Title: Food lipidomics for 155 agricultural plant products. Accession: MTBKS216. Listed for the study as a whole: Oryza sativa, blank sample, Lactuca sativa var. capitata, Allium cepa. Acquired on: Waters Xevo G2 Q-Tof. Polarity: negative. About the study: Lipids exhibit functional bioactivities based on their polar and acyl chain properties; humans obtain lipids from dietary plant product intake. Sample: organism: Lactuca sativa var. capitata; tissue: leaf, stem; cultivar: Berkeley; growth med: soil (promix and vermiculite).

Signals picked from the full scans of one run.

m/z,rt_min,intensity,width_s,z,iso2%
123.054,1.25,2.6e2,2,-,-
723.376,1.26,2.1e2,5,-,-
182.923,1.26,3.1e2,7,-,-
180.926,1.26,2.5e2,1,-,-
164.838,1.26,2.2e2,1,-,-
167.876,1.26,1.9e2,3,-,-
136.861,1.26,1.9e2,2,-,-
219.844,1.26,2.8e2,3,-,-
134.866,1.26,2.6e2,7,-,-
141.870,1.26,2.3e2,2,-,-
122.894,1.27,3.3e2,2,-,-
142.877,1.27,1.9e2,2,-,-
162.839,1.27,4.9e2,9,-,-
722.368,1.27,4.8e2,3,-,-
324.714,1.27,1.9e2,4,-,-
136.054,1.28,3.4e2,1,-,-
168.889,1.28,2.6e2,2,-,-
695.465,1.28,2.0e2,3,-,-
160.844,1.28,6.2e2,1,-,-
711.343,1.28,4.1e2,5,-,-
168.885,1.28,2.9e2,3,-,-
256.953,1.28,1.7e2,5,-,-
187.860,1.29,5.8e2,3,-,-
184.947,1.29,1.9e2,2,-,-
562.320,1.29,2.0e2,2,-,-
180.922,1.30,4.5e2,6,-,-
132.869,1.31,2.4e2,3,-,-
341.049,1.31,2.3e2,2,-,-
168.988,1.31,2.1e2,1,-,-
125.034,1.31,1.9e2,2,-,-
143.863,1.31,2.8e2,2,-,-
738.355,1.32,1.8e2,3,-,-
675.367,1.32,4.8e2,3,-,-
195.811,1.32,2.2e2,1,-,-
136.049,1.32,1.9e2,2,-,-
178.979,1.34,2.7e2,2,-,-
142.881,1.34,1.6e2,3,-,-
180.842,1.34,6.4e2,6,-,-
722.369,1.34,5.6e2,3,-,-
162.836,1.34,4.4e2,4,-,-
711.338,1.34,3.8e2,2,-,-
671.475,1.35,2.2e2,2,-,-
210.954,1.35,3.4e2,2,-,-
143.867,1.36,2.8e2,2,-,-
322.714,1.36,2.7e2,8,-,-
144.883,1.36,2.2e2,5,-,-
221.842,1.36,2.5e2,5,-,-
150.065,1.36,2.1e2,2,-,-
252.992,1.36,3.0e2,3,-,-
144.878,1.36,2.7e2,2,-,-
146.938,1.36,1.6e2,2,-,-
324.716,1.37,1.7e2,2,-,-
141.868,1.37,4.4e2,5,-,-
695.461,1.38,2.3e2,5,-,-
325.192,1.38,1.9e2,1,-,-
134.866,1.38,5.1e2,1,-,-
341.048,1.38,2.1e2,2,-,-
182.922,1.39,3.4e2,4,-,-
195.807,1.39,2.3e2,2,-,-
137.008,1.41,3.0e2,1,-,-
257.171,1.42,2.8e2,2,-,-
109.040,1.43,5.2e2,7,-,-
195.807,1.43,4.1e2,1,-,-
671.460,1.43,1.7e2,1,-,-
253.000,1.43,1.5e2,2,-,-
160.840,1.44,5.5e2,11,-,-
143.869,1.44,1.5e2,2,-,-
146.937,1.44,2.6e2,2,-,-
142.885,1.45,2.0e2,2,-,-
162.841,1.46,4.8e2,2,-,-
180.924,1.47,4.2e2,4,-,-
322.714,1.47,3.5e2,4,-,-
197.811,1.47,2.4e2,4,-,-
324.716,1.47,1.7e2,4,-,-
168.889,1.47,3.7e2,2,-,-
481.254,1.47,3.5e2,3,-,-
143.865,1.48,2.6e2,5,-,-
320.722,1.48,2.5e2,1,-,-
134.032,1.48,1.5e2,3,-,-
320.717,1.48,5.7e2,1,-,-
514.314,1.49,5.8e2,7,-,-
277.218,1.49,4.0e2,3,-,-
144.877,1.49,3.1e2,3,-,-
195.812,1.49,2.9e2,3,-,-
221.844,1.49,1.8e2,3,-,-
252.996,1.49,2.6e2,4,-,-
132.867,1.50,5.4e2,2,-,-
210.950,1.51,4.2e2,4,-,-
219.843,1.51,3.1e2,9,-,-
142.879,1.51,1.7e2,2,-,-
613.237,1.52,4.2e2,5,-,-
189.861,1.52,3.6e2,4,-,-
180.919,1.54,3.9e2,2,-,-
295.047,1.54,2.2e2,4,-,-
164.838,1.54,1.7e2,8,-,-
109.044,1.55,3.9e2,3,-,-
326.183,1.55,3.7e2,3,-,-
221.841,1.55,3.3e2,5,-,-
666.196,1.55,2.0e2,1,-,-
671.487,1.55,1.8e2,2,-,-
614.250,1.55,1.5e2,2,-,-
168.885,1.55,2.7e2,4,-,-
144.881,1.55,1.5e2,4,-,-
180.925,1.57,3.1e2,2,-,-
299.000,1.57,2.6e2,3,-,-
603.193,1.57,1.6e2,3,-,-
141.870,1.58,2.7e2,4,-,-
178.974,1.58,2.0e2,6,-,-
106.042,1.60,1.8e2,4,-,-
611.264,1.61,2.3e2,4,-,-
142.883,1.61,1.9e2,4,-,-
141.867,1.62,5.4e2,2,-,-
483.267,1.62,2.6e2,2,-,-
477.279,1.62,2.3e2,4,-,-
146.940,1.63,1.6e2,2,-,-
666.053,1.63,3.0e2,3,-,-
189.859,1.63,3.0e2,2,-,-
341.047,1.63,3.6e2,4,-,-
206.976,1.63,3.6e2,2,-,-
178.979,1.63,1.7e2,2,-,-
255.822,1.64,1.9e2,2,-,-
671.464,1.64,1.5e2,2,-,-
322.717,1.64,4.7e2,4,-,-
137.011,1.65,1.7e2,2,-,-
160.842,1.65,5.0e2,2,-,-
187.863,1.65,4.9e2,3,-,-
219.843,1.65,3.5e2,11,-,-
666.065,1.65,3.5e2,3,1,-
214.880,1.65,2.7e2,2,-,-
199.803,1.65,2.3e2,3,-,-
320.717,1.66,3.4e2,3,-,-
322.710,1.67,2.3e2,4,-,-
182.918,1.67,2.0e2,3,-,-
564.332,1.68,5.7e2,4,-,-
210.945,1.68,5.5e2,3,-,-
164.835,1.68,2.3e2,4,-,-
144.882,1.69,1.6e2,6,-,-
483.277,1.70,2.8e2,1,-,-
288.764,1.70,1.9e2,3,-,-
132.865,1.70,1.8e2,3,-,-
180.920,1.71,3.0e2,6,-,-
221.841,1.71,5.0e2,8,-,-
189.857,1.71,3.9e2,9,-,-
134.037,1.71,1.8e2,6,-,-
206.976,1.71,1.8e2,2,-,-
214.874,1.73,3.3e2,2,-,-
109.040,1.74,6.6e2,9,-,-
935.516,1.75,3.5e2,4,-,-
413.066,1.75,2.7e2,4,-,-
870.510,1.77,5.8e2,4,-,-
643.320,1.77,4.3e2,5,-,-
197.810,1.77,2.6e2,7,-,-
132.867,1.77,2.4e2,8,-,-
622.341,1.78,2.9e2,4,-,-
136.863,1.78,1.6e2,7,-,-
168.884,1.80,2.2e2,6,-,-
597.307,1.82,3.2e2,3,-,-
418.125,1.82,1.6e2,4,-,-
106.038,1.84,1.9e2,3,-,-
142.876,1.84,1.7e2,2,-,-
611.219,1.84,1.6e2,3,-,-
137.009,1.85,2.0e2,9,-,-
210.947,1.86,3.6e2,2,-,-
144.883,1.86,2.4e2,1,-,-
206.969,1.86,1.6e2,3,-,-
141.871,1.86,2.3e2,2,-,-
423.247,1.86,1.9e2,2,-,-
214.881,1.86,1.9e2,2,-,-
219.845,1.87,3.7e2,2,-,-
341.042,1.88,3.2e2,2,-,-
187.862,1.88,5.5e2,15,-,-
180.925,1.88,5.1e2,1,-,-
106.044,1.88,2.4e2,2,-,-
182.917,1.88,2.4e2,3,-,-
578.310,1.88,1.6e2,2,-,-
219.845,1.89,3.7e2,2,-,-
168.885,1.89,2.4e2,4,-,-
320.719,1.89,1.9e2,3,-,-
142.877,1.89,3.4e2,2,-,-
180.922,1.89,2.2e2,3,-,-
540.328,1.90,6.0e2,4,-,-
562.339,1.90,2.7e2,3,-,-
134.865,1.90,2.7e2,7,-,-
164.834,1.90,2.4e2,3,-,-
195.808,1.90,2.3e2,2,-,-
106.039,1.90,1.9e2,2,-,-
182.921,1.91,2.2e2,4,-,-
322.716,1.91,2.1e2,7,-,-
143.863,1.91,3.0e2,3,-,-
257.819,1.91,2.2e2,3,-,-
199.808,1.91,2.0e2,2,-,-
671.471,1.92,3.2e2,3,-,-
453.286,1.92,1.8e2,1,-,-
252.997,1.92,1.9e2,3,-,-
182.834,1.92,1.7e2,2,-,-
142.883,1.93,3.1e2,1,-,-
260.934,1.93,1.6e2,2,-,-
219.845,1.93,3.1e2,3,-,-
144.879,1.93,2.1e2,2,-,-
160.839,1.93,5.9e2,7,-,-
